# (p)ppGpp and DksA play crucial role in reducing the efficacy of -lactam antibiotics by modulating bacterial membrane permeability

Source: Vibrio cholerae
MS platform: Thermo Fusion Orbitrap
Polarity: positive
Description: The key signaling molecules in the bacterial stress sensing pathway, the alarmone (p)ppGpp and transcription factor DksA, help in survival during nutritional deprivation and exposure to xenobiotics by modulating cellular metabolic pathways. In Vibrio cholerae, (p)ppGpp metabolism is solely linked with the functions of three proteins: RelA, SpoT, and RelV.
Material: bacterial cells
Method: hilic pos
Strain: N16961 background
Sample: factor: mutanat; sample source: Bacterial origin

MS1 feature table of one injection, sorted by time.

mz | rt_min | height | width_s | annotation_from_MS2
216.2016 | 6.56 | 3.6e5 | 7 |
216.2085 | 6.56 | 3.4e5 | 9 |
215.9814 | 6.56 | 1.2e5 | 7 |
186.1603 | 6.62 | 1.2e6 | 9 | C9H20N3O+
202.1550 | 6.68 | 8.6e4 | 9 | C9H20N3O2+
131.1180 | 6.71 | 2.0e7 | 10 |
114.0915 | 6.71 | 3.4e6 | 10 | C6H12NO+
132.1214 | 6.71 | 1.1e6 | 10 |
522.2029 | 6.71 | 4.3e5 | 7 |
543.1323 | 6.71 | 1.9e5 | 7 |
72.0809 | 6.71 | 1.6e5 | 30 |
132.1150 | 6.71 | 1.4e5 | 10 |
169.0738 | 6.71 | 8.3e4 | 10 |
630.1686 | 6.74 | 9.2e4 | 7 | C19H34N7O13P2+
117.1024 | 6.77 | 2.5e6 | 9 | C5H13N2O+
100.0759 | 6.77 | 1.6e6 | 9 | C5H10NO+
275.2583 | 6.92 | 1.1e6 | 206 | C16H35O3+
261.2425 | 6.92 | 4.8e5 | 206 | C15H33O3+
684.2558 | 6.92 | 3.0e5 | 7 |
278.2690 | 6.92 | 1.9e5 | 131 |
705.1852 | 6.92 | 1.4e5 | 7 |
191.1026 | 6.92 | 1.3e5 | 9 | 2,6-diaminopimelic acid, C7H14N2O4 [M+H]+
462.1466 | 6.92 | 1.2e5 | 58 |
667.2294 | 6.92 | 8.7e4 | 7 |
292.2846 | 6.95 | 1.6e5 | 135 | C16H38NO3+
89.1075 | 6.95 | 1.1e5 | 18 |
193.1434 | 6.95 | 8.2e4 | 218 | C9H21O4+
232.8418 | 7.03 | 9.7e4 | 9 |
376.7878 | 7.03 | 7.7e4 | 9 |
314.7874 | 7.06 | 1.4e5 | 9 |
299.1983 | 7.06 | 1.1e5 | 12 |
212.8519 | 7.06 | 1.1e5 | 34 |
136.9403 | 7.09 | 8.0e6 | 9 |
234.9173 | 7.09 | 7.7e6 | 7 |
332.8943 | 7.09 | 6.0e6 | 7 |
176.8754 | 7.09 | 3.0e6 | 9 |
430.8712 | 7.09 | 1.3e6 | 9 |
290.8837 | 7.09 | 1.0e6 | 9 |
318.8786 | 7.09 | 7.9e5 | 5 |
372.8293 | 7.09 | 7.1e5 | 5 |
94.9298 | 7.09 | 6.9e5 | 9 |
528.8480 | 7.09 | 6.9e5 | 7 |
470.8063 | 7.09 | 3.9e5 | 5 |
220.9015 | 7.09 | 3.8e5 | 5 |
292.8817 | 7.09 | 3.0e5 | 5 |
122.9246 | 7.09 | 2.6e5 | 9 |
374.8274 | 7.09 | 2.4e5 | 5 |
320.8767 | 7.09 | 2.2e5 | 5 |
330.8188 | 7.09 | 2.2e5 | 7 |
313.2139 | 7.09 | 2.0e5 | 12 |
112.8958 | 7.09 | 2.0e5 | 11 |
336.8904 | 7.09 | 1.9e5 | 5 |
238.9134 | 7.09 | 1.4e5 | 5 |
472.7856 | 7.09 | 1.4e5 | 5 |
192.9066 | 7.09 | 1.2e5 | 5 |
308.8497 | 7.09 | 1.2e5 | 5 |
374.8086 | 7.09 | 1.1e5 | 7 |
96.9278 | 7.09 | 1.1e5 | 7 |
334.8736 | 7.09 | 1.0e5 | 5 |
222.8996 | 7.09 | 8.6e4 | 5 |
276.8680 | 7.09 | 7.8e4 | 5 |
316.9204 | 7.12 | 1.7e6 | 7 |
218.9433 | 7.12 | 1.6e6 | 5 |
414.8973 | 7.12 | 6.3e5 | 7 |
160.9014 | 7.12 | 4.7e5 | 7 |
274.9097 | 7.12 | 3.7e5 | 7 |
512.8741 | 7.12 | 2.8e5 | 7 |
416.8953 | 7.12 | 1.8e5 | 5 |
300.9463 | 7.15 | 7.7e5 | 11 |
120.9663 | 7.15 | 2.7e5 | 7 |
78.9558 | 7.15 | 7.7e4 | 9 |
284.9725 | 7.18 | 3.9e6 | 7 |
366.9755 | 7.18 | 1.9e6 | 5 |
202.9693 | 7.18 | 1.5e6 | 7 |
448.9785 | 7.18 | 1.1e6 | 7 |
530.9815 | 7.18 | 6.1e5 | 7 |
308.9336 | 7.18 | 5.5e5 | 5 |
242.9618 | 7.18 | 5.3e5 | 5 |
144.9275 | 7.18 | 5.2e5 | 7 |
390.9366 | 7.18 | 4.0e5 | 5 |
270.9567 | 7.18 | 3.2e5 | 5 |
472.9397 | 7.18 | 2.4e5 | 5 |
546.9556 | 7.18 | 1.9e5 | 7 |
352.9598 | 7.18 | 1.6e5 | 5 |
204.9674 | 7.18 | 1.1e5 | 5 |
250.9491 | 7.21 | 5.0e5 | 12 |
398.9239 | 7.21 | 2.6e5 | 16 |
210.9566 | 7.21 | 8.2e4 | 10 |
268.9155 | 7.21 | 8.0e4 | 10 |
350.9186 | 7.21 | 8.0e4 | 16 |
644.9331 | 7.24 | 4.1e5 | 14 |
332.9522 | 7.24 | 3.8e5 | 17 |
562.9300 | 7.24 | 3.2e5 | 14 |
496.9583 | 7.24 | 2.8e5 | 16 |
509.9480 | 7.24 | 2.7e5 | 16 |
480.9270 | 7.24 | 2.4e5 | 14 |
540.9482 | 7.24 | 1.7e5 | 14 |
685.9345 | 7.24 | 1.5e5 | 12 |
704.9544 | 7.24 | 1.4e5 | 16 |
468.9464 | 7.24 | 1.4e5 | 16 |
278.9441 | 7.24 | 1.4e5 | 24 |
458.9450 | 7.24 | 1.2e5 | 14 |
603.9311 | 7.24 | 1.1e5 | 10 |
212.9723 | 7.24 | 1.1e5 | 24 |
144.9849 | 7.24 | 1.1e5 | 24 |
518.9662 | 7.24 | 1.1e5 | 12 |
246.9511 | 7.24 | 8.8e4 | 24 |
521.9285 | 7.24 | 8.0e4 | 12 |
849.9407 | 7.24 | 7.7e4 | 14 |
226.9879 | 7.27 | 2.7e6 | 26 |
808.9392 | 7.27 | 3.6e5 | 23 |
726.9362 | 7.27 | 3.5e5 | 16 |
673.9538 | 7.27 | 3.0e5 | 17 |
550.9494 | 7.27 | 2.8e5 | 16 |
714.9556 | 7.27 | 2.8e5 | 23 |
591.9511 | 7.27 | 2.7e5 | 14 |
632.9523 | 7.27 | 2.5e5 | 17 |
755.9572 | 7.27 | 2.2e5 | 23 |
578.9614 | 7.27 | 2.2e5 | 16 |
524.9532 | 7.27 | 2.1e5 | 23 |
622.9512 | 7.27 | 2.0e5 | 16 |
796.9586 | 7.27 | 1.9e5 | 23 |
890.9423 | 7.27 | 1.6e5 | 17 |
414.9554 | 7.27 | 1.6e5 | 14 |
442.9503 | 7.27 | 1.5e5 | 24 |
390.9940 | 7.27 | 1.5e5 | 24 |
786.9576 | 7.27 | 1.3e5 | 16 |
767.9376 | 7.27 | 1.3e5 | 12 |
695.9671 | 7.27 | 1.2e5 | 21 |
613.9639 | 7.27 | 1.2e5 | 19 |
715.4575 | 7.27 | 1.1e5 | 16 |
777.9703 | 7.27 | 9.6e4 | 19 |
633.4544 | 7.27 | 9.3e4 | 16 |
919.9632 | 7.27 | 9.2e4 | 19 |
660.9646 | 7.27 | 8.8e4 | 24 |
756.4592 | 7.27 | 8.7e4 | 14 |
797.4606 | 7.27 | 8.7e4 | 14 |
760.9327 | 7.27 | 8.6e4 | 12 |
674.4560 | 7.27 | 8.5e4 | 14 |
972.9459 | 7.27 | 8.4e4 | 14 |
551.4511 | 7.27 | 7.9e4 | 12 |
292.9597 | 7.30 | 3.4e6 | 26 |
374.9628 | 7.30 | 2.6e6 | 24 |
456.9658 | 7.30 | 2.2e6 | 24 |
172.9798 | 7.30 | 4.6e5 | 23 |
105.9957 | 7.30 | 2.6e5 | 26 |
244.9540 | 7.30 | 2.5e5 | 26 |
580.4722 | 7.30 | 2.0e5 | 21 |
744.4782 | 7.30 | 1.9e5 | 21 |
770.9623 | 7.30 | 1.8e5 | 23 |
572.9646 | 7.30 | 1.7e5 | 23 |
837.9602 | 7.30 | 1.5e5 | 21 |
736.9702 | 7.30 | 1.4e5 | 21 |
326.9571 | 7.30 | 1.2e5 | 23 |
186.9954 | 7.33 | 1.9e7 | 24 |
254.9829 | 7.33 | 2.8e6 | 23 |
336.9859 | 7.33 | 1.1e6 | 23 |
516.9870 | 7.33 | 4.7e5 | 24 |
688.9593 | 7.33 | 2.0e5 | 23 |
654.9672 | 7.33 | 1.7e5 | 23 |
360.9471 | 7.33 | 1.5e5 | 24 |
498.4690 | 7.33 | 1.4e5 | 23 |
538.9689 | 7.36 | 3.3e6 | 23 |
620.9718 | 7.36 | 2.9e6 | 23 |
702.9747 | 7.36 | 2.4e6 | 23 |
784.9778 | 7.36 | 1.8e6 | 21 |
500.9920 | 7.36 | 1.1e6 | 21 |
579.9705 | 7.36 | 7.3e5 | 21 |
661.9733 | 7.36 | 5.4e5 | 21 |
948.9845 | 7.36 | 5.4e5 | 21 |
743.9764 | 7.36 | 4.5e5 | 21 |
825.9795 | 7.36 | 3.6e5 | 19 |
606.9563 | 7.36 | 2.4e5 | 23 |
472.9971 | 7.36 | 2.3e5 | 24 |
867.9844 | 7.36 | 2.3e5 | 21 |
621.4737 | 7.36 | 2.0e5 | 21 |
539.4705 | 7.36 | 2.0e5 | 23 |
662.4751 | 7.36 | 1.8e5 | 21 |
408.9602 | 7.36 | 1.4e5 | 23 |
531.9609 | 7.36 | 1.4e5 | 21 |
852.9656 | 7.36 | 1.3e5 | 23 |
490.9630 | 7.36 | 1.3e5 | 23 |
993.0108 | 7.36 | 1.2e5 | 19 |
878.9617 | 7.36 | 1.2e5 | 19 |
826.4811 | 7.36 | 1.2e5 | 19 |
818.9732 | 7.36 | 1.2e5 | 19 |
748.0044 | 7.36 | 1.1e5 | 17 |
268.9986 | 7.38 | 3.8e7 | 23 |
351.0017 | 7.38 | 1.9e7 | 23 |
418.9890 | 7.38 | 1.2e6 | 23 |
582.9951 | 7.38 | 8.8e5 | 21 |
664.9980 | 7.38 | 7.0e5 | 21 |
497.9674 | 7.38 | 6.4e5 | 23 |
519.9804 | 7.38 | 3.1e5 | 21 |
703.4765 | 7.38 | 1.8e5 | 21 |
733.0002 | 7.38 | 1.1e5 | 14 |
561.4836 | 7.38 | 9.4e4 | 19 |
900.9760 | 7.38 | 8.2e4 | 19 |
555.9676 | 7.38 | 8.0e4 | 19 |
830.0077 | 7.38 | 7.9e4 | 17 |
104.9924 | 7.41 | 1.2e7 | 26 |
297.2400 | 7.41 | 3.5e5 | 28 |
90.9768 | 7.41 | 1.6e5 | 26 |
269.0509 | 7.41 | 7.8e4 | 14 |
747.0012 | 7.44 | 5.2e5 | 21 |
911.0076 | 7.44 | 2.2e5 | 19 |
683.9865 | 7.44 | 2.1e5 | 21 |
283.2244 | 7.44 | 2.0e5 | 26 |
765.9895 | 7.44 | 1.7e5 | 17 |
806.9911 | 7.44 | 1.5e5 | 17 |
978.0055 | 7.44 | 1.3e5 | 12 |
486.4885 | 7.44 | 1.1e5 | 19 |
867.4830 | 7.44 | 9.8e4 | 19 |
433.0048 | 7.47 | 1.7e7 | 21 |
515.0079 | 7.47 | 1.3e7 | 21 |
597.0109 | 7.47 | 9.8e6 | 19 |
679.0138 | 7.47 | 7.7e6 | 17 |
761.0166 | 7.47 | 5.1e6 | 17 |
843.0195 | 7.47 | 3.3e6 | 16 |
567.9897 | 7.47 | 2.5e6 | 19 |
526.9882 | 7.47 | 2.4e6 | 19 |
608.9912 | 7.47 | 1.9e6 | 17 |
649.9926 | 7.47 | 1.6e6 | 16 |
925.0229 | 7.47 | 1.5e6 | 16 |
690.9942 | 7.47 | 1.2e6 | 17 |
866.9811 | 7.47 | 1.0e6 | 21 |
731.9958 | 7.47 | 9.1e5 | 17 |
720.0151 | 7.47 | 8.8e5 | 12 |
638.0121 | 7.47 | 8.5e5 | 12 |
772.9973 | 7.47 | 7.0e5 | 17 |
527.4899 | 7.47 | 6.4e5 | 19 |
568.4914 | 7.47 | 6.2e5 | 19 |
802.0183 | 7.47 | 5.9e5 | 12 |
609.4930 | 7.47 | 5.6e5 | 17 |
813.9989 | 7.47 | 5.1e5 | 16 |
650.4945 | 7.47 | 5.1e5 | 17 |
485.9867 | 7.47 | 5.1e5 | 19 |
855.0005 | 7.47 | 4.2e5 | 14 |
691.4961 | 7.47 | 3.9e5 | 16 |
829.0042 | 7.47 | 3.5e5 | 21 |
732.4977 | 7.47 | 3.5e5 | 14 |
560.9820 | 7.47 | 3.5e5 | 21 |
720.5170 | 7.47 | 3.4e5 | 12 |
884.0216 | 7.47 | 3.1e5 | 10 |
896.0023 | 7.47 | 3.0e5 | 12 |
773.4991 | 7.47 | 2.9e5 | 16 |
638.5139 | 7.47 | 2.9e5 | 12 |
679.5154 | 7.47 | 2.8e5 | 12 |
761.5185 | 7.47 | 2.6e5 | 12 |
601.9834 | 7.47 | 2.5e5 | 21 |
802.5201 | 7.47 | 2.5e5 | 12 |
642.9849 | 7.47 | 2.3e5 | 21 |
672.0057 | 7.47 | 2.1e5 | 16 |
814.5006 | 7.47 | 2.1e5 | 14 |
724.9880 | 7.47 | 2.1e5 | 19 |
754.0091 | 7.47 | 2.1e5 | 14 |
713.0073 | 7.47 | 2.0e5 | 14 |
795.0106 | 7.47 | 2.0e5 | 12 |
843.5217 | 7.47 | 1.9e5 | 12 |
937.0039 | 7.47 | 1.8e5 | 12 |
631.0045 | 7.47 | 1.8e5 | 14 |
907.9826 | 7.47 | 1.7e5 | 19 |
855.5025 | 7.47 | 1.6e5 | 14 |
836.0120 | 7.47 | 1.5e5 | 10 |
966.0252 | 7.47 | 1.5e5 | 12 |
556.0093 | 7.47 | 1.5e5 | 14 |
785.4797 | 7.47 | 1.5e5 | 19 |
896.5040 | 7.47 | 1.4e5 | 12 |
925.5248 | 7.47 | 1.4e5 | 9 |
847.9926 | 7.47 | 1.3e5 | 16 |
884.5234 | 7.47 | 1.3e5 | 12 |
597.5124 | 7.47 | 1.2e5 | 12 |
666.0017 | 7.47 | 1.1e5 | 21 |
877.0141 | 7.47 | 1.0e5 | 14 |
888.9943 | 7.47 | 1.0e5 | 17 |
754.5107 | 7.47 | 9.2e4 | 12 |
602.4850 | 7.47 | 9.0e4 | 17 |
937.5060 | 7.47 | 8.6e4 | 12 |
672.5078 | 7.47 | 8.0e4 | 12 |
643.4869 | 7.47 | 8.0e4 | 17 |
795.5121 | 7.47 | 7.8e4 | 12 |
575.9765 | 7.50 | 2.9e5 | 7 |
534.9752 | 7.50 | 2.6e5 | 7 |
657.9797 | 7.50 | 1.9e5 | 7 |
616.9781 | 7.50 | 1.9e5 | 7 |
698.9810 | 7.50 | 1.6e5 | 7 |
576.4784 | 7.50 | 9.2e4 | 7 |
284.9725 | 7.53 | 2.4e6 | 9 |
366.9755 | 7.53 | 1.5e6 | 7 |
448.9785 | 7.53 | 1.2e6 | 7 |
530.9815 | 7.53 | 7.9e5 | 7 |
612.9845 | 7.53 | 4.6e5 | 7 |
694.9878 | 7.53 | 3.3e5 | 5 |
776.9909 | 7.53 | 2.1e5 | 5 |
554.9428 | 7.53 | 2.0e5 | 7 |
546.9557 | 7.53 | 1.8e5 | 5 |
636.9457 | 7.53 | 1.8e5 | 7 |
718.9488 | 7.53 | 1.5e5 | 5 |
710.9619 | 7.53 | 1.5e5 | 5 |
858.9942 | 7.53 | 1.3e5 | 7 |
628.9589 | 7.53 | 1.3e5 | 5 |
800.9519 | 7.53 | 1.3e5 | 5 |
751.9635 | 7.53 | 1.1e5 | 5 |
669.9601 | 7.53 | 1.1e5 | 5 |
587.9573 | 7.53 | 1.0e5 | 5 |
833.9662 | 7.53 | 9.8e4 | 5 |
792.9648 | 7.53 | 9.2e4 | 7 |
128.9536 | 7.56 | 3.0e6 | 28 |
202.9694 | 7.56 | 8.6e5 | 7 |
250.9492 | 7.56 | 6.4e5 | 7 |
332.9522 | 7.56 | 4.5e5 | 7 |
242.9619 | 7.56 | 3.3e5 | 7 |
398.9241 | 7.56 | 3.3e5 | 7 |
308.9336 | 7.56 | 3.3e5 | 7 |
480.9270 | 7.56 | 3.1e5 | 7 |
316.9209 | 7.56 | 2.5e5 | 7 |
390.9367 | 7.56 | 2.4e5 | 7 |
376.9421 | 7.56 | 1.8e5 | 7 |
472.9397 | 7.56 | 1.6e5 | 7 |
458.9450 | 7.56 | 1.4e5 | 5 |
210.9566 | 7.56 | 1.3e5 | 7 |
270.9567 | 7.56 | 1.3e5 | 9 |
120.9663 | 7.56 | 1.3e5 | 12 |
300.9464 | 7.56 | 9.2e4 | 9 |
144.9276 | 7.59 | 4.4e5 | 18 |
72.0810 | 7.59 | 2.6e5 | 150 |
234.9178 | 7.59 | 2.6e5 | 7 |
274.9103 | 7.59 | 1.5e5 | 5 |
168.9461 | 7.59 | 1.5e5 | 7 |
266.9231 | 7.59 | 9.4e4 | 7 |
318.9002 | 7.59 | 8.1e4 | 5 |
250.8917 | 7.62 | 1.0e5 | 12 |
393.2861 | 7.74 | 8.2e4 | 227 |
160.9014 | 7.88 | 1.1e5 | 202 |
89.1075 | 7.97 | 1.9e5 | 145 |
147.1129 | 8.53 | 3.2e5 | 12 |
130.0863 | 8.53 | 1.1e5 | 11 |
175.1191 | 8.59 | 7.2e5 | 14 | Arginine, C6H14N4O2 [M+H]+
130.0976 | 8.62 | 3.2e5 | 14 | C5H12N3O+
127.0979 | 8.62 | 1.6e5 | 12 | C5H11N4+
283.2129 | 9.18 | 9.3e4 | 12 |
297.2285 | 9.18 | 9.0e4 | 16 |
176.8753 | 11.99 | 1.1e5 | 748 |
140.0020 | 14.18 | 8.0e4 | 683 |
117.0911 | 15.07 | 7.8e4 | 825 |
419.3157 | 17.01 | 1.1e5 | 731 | C26H43O4+
139.1118 | 17.31 | 8.1e4 | 280 | Isophorone, C9H14O [M+H]+
463.1459 | 17.66 | 3.4e5 | 266 |
174.1602 | 18.05 | 1.2e6 | 206 | C8H20N3O+
464.1431 | 18.25 | 2.4e5 | 293 |
462.1469 | 18.37 | 1.1e6 | 293 |
445.1202 | 18.37 | 9.8e4 | 296 |
175.1635 | 18.58 | 1.2e5 | 195 |
276.1959 | 19.56 | 9.3e4 | 12 |
614.4840 | 19.59 | 9.7e4 | 9 |
556.4421 | 19.59 | 8.0e4 | 9 |
279.1591 | 19.62 | 3.1e5 | 11 |
482.4053 | 19.62 | 1.4e5 | 9 | C25H56NO7+
526.4315 | 19.62 | 1.4e5 | 9 | C27H60NO8+
570.4577 | 19.62 | 1.3e5 | 11 | C29H64NO9+
438.3790 | 19.62 | 1.2e5 | 9 |
149.0234 | 19.62 | 1.1e5 | 12 | C8H5O3+
468.3896 | 19.62 | 8.4e4 | 9 |
512.4159 | 19.62 | 7.9e4 | 9 | C26H58NO8+
297.0583 | 19.68 | 3.2e5 | 11 |
116.0530 | 19.68 | 9.0e4 | 11 |
391.2844 | 19.71 | 1.2e5 | 12 |
371.3157 | 19.71 | 1.2e5 | 12 | C22H43O4+
344.2657 | 19.77 | 2.9e5 | 74 | C16H34N5O3+
680.4803 | 19.94 | 2.1e5 | 20 |
663.4538 | 19.94 | 8.5e4 | 21 |
553.3689 | 19.97 | 1.5e5 | 21 |
532.4396 | 20.00 | 2.7e5 | 20 |
242.2844 | 20.30 | 1.3e6 | 9 | Tetrabutylammonium, C16H36N [M]+
